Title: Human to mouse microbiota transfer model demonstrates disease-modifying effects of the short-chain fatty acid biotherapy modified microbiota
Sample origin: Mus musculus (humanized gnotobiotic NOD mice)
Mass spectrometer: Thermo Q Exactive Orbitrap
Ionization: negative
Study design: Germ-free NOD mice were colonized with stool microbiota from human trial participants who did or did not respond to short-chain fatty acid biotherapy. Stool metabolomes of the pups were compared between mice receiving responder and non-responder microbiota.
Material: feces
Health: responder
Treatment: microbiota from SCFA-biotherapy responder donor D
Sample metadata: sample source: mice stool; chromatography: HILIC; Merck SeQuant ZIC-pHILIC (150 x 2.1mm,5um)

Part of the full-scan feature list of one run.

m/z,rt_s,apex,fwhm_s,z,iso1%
106.0409,51,2.8e6,4,1,5
493.3350,186,8.9e6,16,-,-
491.3193,186,4.2e6,14,1,37
465.3037,188,5.0e7,18,1,30
477.3040,188,7.9e6,18,1,35
479.3193,188,5.1e6,14,1,29
475.2880,188,3.1e6,17,-,-
563.3346,189,9.0e6,18,1,35
507.3134,189,6.5e6,17,-,-
549.3204,191,4.2e6,17,-,-
552.3371,191,2.8e6,16,-,-
579.3291,191,2.6e6,14,-,-
494.3382,192,3.0e6,16,-,-
523.3046,193,4.6e6,31,-,-
445.3312,193,2.6e6,12,-,-
481.2984,194,2.6e7,21,1,28
537.3199,194,3.5e6,16,-,-
311.2957,195,3.8e6,26,-,-
321.1094,195,2.7e6,7,-,-
332.2674,197,5.2e6,22,-,-
308.2675,197,4.6e6,24,-,-
311.1684,197,4.3e6,29,-,-
279.1916,197,3.6e6,5,-,-
509.2880,198,1.7e7,43,-,-
295.2639,198,4.7e6,34,-,-
265.1479,198,4.6e6,18,-,-
511.3032,198,4.0e6,25,-,-
314.1196,198,2.7e6,8,-,-
329.2487,199,6.4e7,33,1,24
493.2931,200,1.8e7,39,1,28
331.2645,200,1.6e7,37,-,-
307.2647,200,1.5e7,34,-,-
306.2517,200,1.3e7,27,-,-
325.1837,200,4.8e6,32,-,-
495.3086,200,4.0e6,26,-,-
283.2646,201,1.4e8,57,1,21
309.2799,201,1.7e7,41,1,24
269.2486,201,1.7e7,53,1,27
281.2901,201,3.7e6,13,-,-
467.2759,202,6.5e6,11,-,-
281.1892,202,5.0e6,12,-,-
495.2737,202,4.5e6,20,-,-
566.2857,202,3.0e6,9,-,-
327.2327,203,1.6e8,37,1,25
303.2328,203,9.7e7,34,1,25
561.4878,203,1.3e7,19,-,-
481.2578,203,4.9e6,24,-,-
279.2327,204,1.8e9,43,-,-
281.2484,204,9.8e8,53,1,22
305.2486,204,5.3e7,39,-,-
301.2171,204,4.1e7,29,1,27
483.2716,204,6.9e6,19,-,-
510.2906,204,5.3e6,29,-,-
285.2432,204,4.6e6,21,-,-
275.2019,204,3.8e6,17,-,-
524.2322,204,3.3e6,13,-,-
297.1529,204,2.8e6,15,-,-
325.2379,204,2.7e6,12,-,-
559.4726,205,1.3e7,15,-,-
343.2276,205,4.3e6,32,-,-
562.4900,205,4.9e6,16,-,-
497.2917,205,4.7e6,25,-,-
265.2168,205,3.9e6,16,-,-
280.2361,206,3.6e8,43,-,-
279.2008,206,1.7e7,27,-,-
281.2156,206,8.1e6,24,-,-
465.2625,206,5.0e6,40,-,-
279.6140,206,4.8e6,16,-,-
255.2049,206,4.6e6,10,-,-
296.2314,206,4.1e6,24,-,-
439.2461,206,3.4e6,4,-,-
537.4870,206,3.3e6,23,-,-
267.2328,207,2.0e7,34,1,26
254.2205,207,1.6e7,24,-,-
563.5021,207,5.9e6,25,-,-
279.2928,207,5.6e6,12,-,-
635.5228,207,5.1e6,25,-,-
521.4565,207,5.1e6,15,-,-
309.2224,207,4.2e6,67,-,-
353.2693,207,4.1e6,71,-,-
470.2597,207,3.1e6,29,-,-
277.2171,208,1.8e8,34,1,20
279.2647,208,1.4e7,32,-,-
535.4717,208,7.0e6,15,-,-
633.5085,208,4.2e6,24,-,-
523.4708,208,3.1e6,9,-,-
255.2327,209,5.4e8,37,1,18
241.2171,209,3.9e8,29,1,16
239.2014,209,4.3e6,19,-,-
327.2530,209,3.4e6,11,-,-
187.0974,209,2.6e6,11,-,-
560.4748,210,4.8e6,13,-,-
507.2729,210,3.2e6,18,-,-
253.2171,211,8.6e7,24,-,-
315.1271,211,5.8e6,21,-,-
225.1857,211,4.5e6,14,-,-
227.2014,212,1.0e8,21,1,16
295.2278,212,2.0e7,24,-,-
279.1914,212,7.2e6,31,-,-
453.2617,212,5.3e6,21,-,-
455.2407,212,4.3e6,19,-,-
247.1351,212,4.2e6,34,-,-
551.3024,212,3.2e6,24,-,-
299.2590,213,4.7e7,21,1,19
322.1166,213,2.0e7,19,2,42
281.2742,213,4.2e6,26,-,-
579.2619,213,3.6e6,24,-,-
445.3318,213,2.8e6,21,-,-
467.3081,213,2.7e6,5,-,-
484.2758,213,2.6e6,15,-,-
297.2432,214,5.2e7,22,1,21
289.1279,214,2.6e7,54,-,-
213.1858,214,1.9e7,14,1,17
524.3011,214,4.4e6,26,-,-
329.1065,214,3.6e6,24,-,-
469.2568,215,1.2e7,28,-,-
302.5987,215,6.0e6,19,-,-
251.2017,215,3.5e6,15,-,-
269.2119,215,3.1e6,21,-,-
261.1785,215,2.9e6,15,-,-
293.2119,215,1.2e7,20,1,21
322.2748,215,3.6e6,43,-,-
199.1702,216,2.0e7,15,1,18
285.2704,216,4.2e6,30,-,-
308.6346,216,3.6e6,5,-,-
271.2278,217,1.3e7,18,1,26
568.3008,217,4.1e6,15,-,-
507.2722,218,2.7e6,16,-,-
313.2383,219,3.2e7,18,1,23
226.1119,219,8.8e6,20,-,-
289.6296,219,8.4e6,30,-,-
293.1760,219,4.1e6,21,-,-
349.6921,219,3.4e6,31,-,-
235.1702,219,2.8e6,18,-,-
312.2292,220,3.9e6,11,-,-
382.1688,220,3.5e6,14,-,-
374.2441,220,2.7e6,30,-,-
488.2751,221,6.1e6,20,-,-
320.2280,221,5.9e6,23,-,-
486.2237,221,4.2e6,18,-,-
281.1304,222,4.0e7,18,-,-
323.1244,222,3.3e7,21,1,17
553.3187,222,4.9e6,24,-,-
380.1534,222,2.6e6,14,-,-
377.2328,222,2.5e6,32,-,-
483.3122,223,1.5e7,44,1,30
563.2674,223,3.1e6,27,-,-
321.2064,223,2.7e6,14,-,-
311.1863,223,2.6e6,24,-,-
447.3472,223,2.5e6,54,-,-
255.1330,224,8.4e6,23,2,43
311.2224,224,6.5e6,55,-,-
226.6137,224,3.1e6,13,-,-
281.6318,224,1.4e7,17,-,-
211.1338,224,3.3e6,48,-,-
284.1537,224,3.2e6,15,-,-
323.6262,225,1.3e7,21,-,-
171.1388,225,4.8e6,10,-,-
315.2542,226,1.4e7,20,1,27
496.2695,226,4.1e6,48,-,-
482.2532,227,5.6e6,27,-,-
316.1347,227,5.4e6,26,-,-
269.1758,227,3.1e6,17,-,-
500.2769,228,4.7e6,14,-,-
531.2995,229,6.3e6,28,1,43
309.2068,229,4.4e6,30,-,-
275.1486,229,4.3e6,28,-,-
359.1895,230,4.3e6,18,-,-
247.1623,230,3.4e6,20,-,-
554.3177,230,3.2e6,12,-,-
485.3268,231,1.1e7,59,-,-
583.2846,231,2.8e6,5,-,-
179.0911,232,6.5e6,17,-,-
330.1342,232,2.7e6,31,-,-
157.1232,233,1.5e7,13,1,11
412.1794,233,6.1e6,33,-,-
322.2434,233,5.3e6,19,-,-
478.2927,234,6.1e6,55,-,-
582.3401,235,3.2e6,37,-,-
584.3555,235,2.5e6,45,-,-
290.1358,236,6.9e7,52,-,-
476.2774,236,1.3e7,51,-,-
486.3302,236,4.0e6,60,-,-
498.2911,237,4.5e6,18,-,-
462.2985,237,2.9e6,52,-,-
287.2227,240,4.3e6,15,-,-
290.6374,241,2.4e7,52,2,29
433.3317,241,2.9e6,30,-,-
581.2787,242,6.8e6,33,1,39
556.3258,242,6.2e6,48,-,-
375.1844,242,2.9e6,14,-,-
282.1383,243,9.8e7,50,2,36
566.2858,243,5.5e6,20,-,-
297.1128,243,5.0e6,22,-,-
155.1077,243,4.3e6,14,-,-
450.2618,243,2.7e6,23,-,-
143.1076,244,2.9e6,13,-,-
480.3085,244,2.7e6,49,-,-
565.2830,245,1.3e7,51,-,-
329.2330,245,8.2e6,19,-,-
436.2823,245,4.0e6,31,-,-
312.2282,245,2.9e6,15,-,-
395.1639,245,2.7e6,14,-,-
331.2471,246,8.0e6,15,-,-
281.2742,246,2.8e6,17,-,-
557.3282,247,3.0e6,33,-,-
452.2779,248,2.0e7,48,-,-
403.2693,250,7.7e6,18,1,32
580.3256,251,5.1e6,50,-,-
339.1559,252,1.7e7,16,1,23
187.0886,252,4.5e6,48,-,-
393.2280,253,4.3e6,33,-,-
324.1312,253,3.8e6,34,-,-
438.2621,255,4.3e7,42,-,-
279.2740,255,2.8e6,5,-,-
248.0928,256,2.6e6,15,-,-
591.3181,259,7.2e6,28,1,43
516.2846,259,5.3e6,30,-,-
649.3447,261,5.0e6,35,-,-
477.2796,261,3.8e6,44,-,-
279.2831,262,3.7e6,8,-,-
295.1556,262,2.2e7,29,2,36
243.1710,264,2.8e6,11,-,-
241.0870,266,1.0e7,23,1,19
424.2466,266,7.4e6,36,-,-
458.3717,267,1.2e7,60,-,-
512.3329,267,3.6e6,24,1,51
473.3629,268,2.0e7,44,-,-
294.1480,268,6.1e6,23,2,41
395.1642,268,2.5e6,20,-,-
471.3470,269,4.1e6,64,1,41
589.3025,270,3.8e6,25,-,-
457.3683,271,3.5e7,61,-,-
453.2831,271,5.0e6,45,-,-
459.3754,272,2.7e6,44,-,-
487.3423,273,3.0e7,41,1,37
439.2665,273,1.0e7,41,1,23
490.3609,273,2.8e6,54,-,-
251.0559,273,2.8e6,10,-,-
316.6338,273,2.7e6,18,-,-
474.3663,274,7.3e6,41,-,-
512.2685,274,5.3e6,42,1,30
409.2220,275,6.5e6,25,-,-
503.3365,275,6.3e6,48,1,39
182.0459,275,2.7e6,7,-,-
391.2859,276,4.6e6,29,-,-
514.2838,277,6.5e7,48,1,30
489.3565,277,7.6e6,34,-,-
405.2651,277,6.4e6,17,-,-
520.3314,277,3.8e6,11,2,44
410.2287,277,3.7e6,27,-,-
289.1117,278,2.7e6,5,-,-
407.2799,280,1.1e8,11,1,26
186.0808,280,3.9e6,11,-,-
273.1707,280,3.7e6,7,-,-
385.2228,280,3.7e6,7,-,-
411.2381,280,3.6e6,18,-,-
263.1301,280,3.4e6,54,-,-
383.2073,280,3.0e6,8,-,-
619.2976,280,2.8e6,14,-,-
450.2961,280,2.7e6,8,-,-
283.1461,281,5.7e8,11,2,34
567.2992,281,8.6e7,8,1,33
249.1495,281,5.7e7,23,2,38
343.2123,281,5.6e7,5,1,19
257.1472,281,4.8e7,5,2,35
291.1442,281,2.4e7,7,2,35
196.0938,281,2.2e7,6,2,16
499.3060,281,1.6e7,27,1,29
235.1174,281,1.5e7,5,2,22
637.3084,281,1.4e7,5,1,30
377.1964,281,1.3e7,7,1,25
210.1261,281,1.2e7,5,2,25
530.2796,281,8.8e6,7,-,-
427.2332,281,8.4e6,5,1,19
234.1095,281,8.0e6,11,2,35
359.2073,281,7.8e6,6,1,19
327.2170,281,7.7e6,13,1,20
171.1025,281,7.7e6,5,-,-
423.2747,281,7.1e6,6,1,35
195.0856,281,6.7e6,6,-,-
409.1908,281,5.1e6,5,-,-
540.2555,281,5.0e6,5,-,-
391.1793,281,4.8e6,5,-,-
528.2632,281,4.1e6,14,-,-
347.2438,281,4.0e6,5,-,-
227.1290,281,3.8e6,7,-,-
458.2757,281,3.7e6,5,-,-
288.6195,281,3.4e6,9,-,-
164.1130,281,3.3e6,6,-,-
203.0836,281,3.3e6,5,-,-
341.1966,281,3.1e6,12,-,-
387.2385,281,2.9e6,10,-,-
583.2923,281,2.8e6,11,-,-
225.1130,281,2.7e6,8,-,-
425.2176,281,2.7e6,7,-,-
250.1575,281,6.4e7,6,2,31
501.3214,281,3.1e7,8,1,31
242.1071,281,2.4e7,5,2,22
345.2284,281,2.2e7,5,1,24
305.1248,281,1.7e7,5,2,32
258.1549,281,1.7e7,7,2,33
172.1106,281,1.6e7,5,-,-
393.1949,281,1.3e7,5,1,28
295.6091,281,1.3e7,5,2,25
194.0782,281,7.5e6,6,2,28
204.0912,281,7.3e6,5,2,26
298.1334,281,7.0e6,5,2,36
273.1350,281,6.8e6,5,2,32
297.6164,281,5.8e6,8,-,-
485.2198,281,5.7e6,4,-,-
547.2770,281,5.6e6,5,-,-
421.2595,281,5.2e6,6,-,-
301.2018,281,3.7e6,5,-,-
300.1405,281,3.2e6,6,-,-
471.2410,281,3.0e6,5,-,-
373.1688,281,3.0e6,9,-,-
150.0972,281,3.0e6,5,-,-
263.6290,281,3.0e6,5,-,-
293.1331,281,2.8e6,4,-,-
296.6170,282,4.2e7,8,2,42
243.1149,282,1.7e7,8,2,28
389.1642,282,4.0e6,7,-,-
487.2356,282,3.3e6,6,-,-
253.1081,300,1.1e7,33,1,15
407.2799,300,1.5e8,9,1,26
502.3251,300,8.1e6,10,-,-
365.2328,300,3.5e6,9,-,-
250.1575,301,4.7e7,7,2,34
377.1967,301,2.3e7,5,1,25
242.1071,301,2.0e7,7,2,34
305.1250,301,1.3e7,8,2,35
171.1026,301,1.3e7,5,-,-
194.0781,301,1.2e7,5,2,19
255.1238,301,8.6e6,10,1,20
530.2793,301,8.2e6,9,1,37
239.1289,301,7.2e6,9,-,-
238.1080,301,6.4e6,7,-,-
203.1289,301,6.3e6,5,-,-
195.0861,301,6.1e6,5,-,-
210.1261,301,5.0e6,9,2,33
341.1966,301,4.2e6,5,-,-
421.2597,301,4.0e6,11,-,-
224.6087,301,3.7e6,5,-,-
266.1273,301,3.5e6,5,-,-
485.2213,301,3.4e6,6,-,-
383.2073,301,3.1e6,6,-,-
296.6170,302,8.4e7,11,2,31
343.2124,302,5.4e7,5,1,22
258.1549,302,4.4e7,6,2,32
243.1148,302,3.9e7,6,2,32
345.2285,302,2.8e7,5,1,23
172.1106,302,2.2e7,5,2,17
517.3168,302,1.4e7,9,1,34
359.2072,302,1.4e7,6,1,19
295.6091,302,1.3e7,5,2,34
196.0938,302,1.3e7,5,2,29
423.2749,302,1.3e7,6,1,27
637.3090,302,1.3e7,6,1,36
297.6164,302,1.1e7,10,2,33
227.1289,302,8.9e6,53,-,-
540.2557,302,8.1e6,5,1,28
487.2368,302,7.9e6,12,-,-
427.2332,302,7.1e6,5,1,27
273.1350,302,6.5e6,5,2,35
389.1637,302,5.8e6,5,-,-
225.1134,302,4.9e6,5,-,-
547.2767,302,4.9e6,5,1,33
273.1707,302,4.8e6,5,-,-
349.1406,302,4.3e6,6,1,21
150.0974,302,4.3e6,4,-,-
423.1759,302,3.6e6,12,1,31
357.1915,302,3.5e6,8,-,-
271.1549,302,3.5e6,5,-,-
204.0913,302,3.4e6,13,2,35
301.2021,302,3.4e6,5,-,-
295.1302,302,3.1e6,14,-,-
385.2228,302,2.9e6,7,1,22
393.1667,302,2.8e6,10,-,-
317.1968,302,2.8e6,6,-,-
229.1558,302,2.7e6,7,-,-
425.2184,302,2.7e6,7,1,34
211.1339,302,2.6e6,5,-,-
401.2169,302,2.6e6,5,-,-
281.1407,302,2.6e6,5,-,-
267.1603,302,2.6e6,6,-,-
315.1807,302,2.5e6,5,-,-
361.2231,303,9.1e6,10,1,21
389.1925,303,5.1e6,11,-,-
289.1114,303,4.8e6,19,-,-
450.2240,303,2.7e6,7,1,45
594.2409,309,6.4e6,15,1,38
236.0564,312,2.8e6,25,-,-
285.1707,313,1.3e7,20,1,17
251.0561,313,6.5e6,20,1,14
182.0458,314,5.6e6,15,1,11
229.1445,317,3.0e6,23,1,14
287.1864,323,1.0e7,40,1,20
271.0611,341,1.8e7,70,-,-
101.0607,350,4.9e6,70,1,8
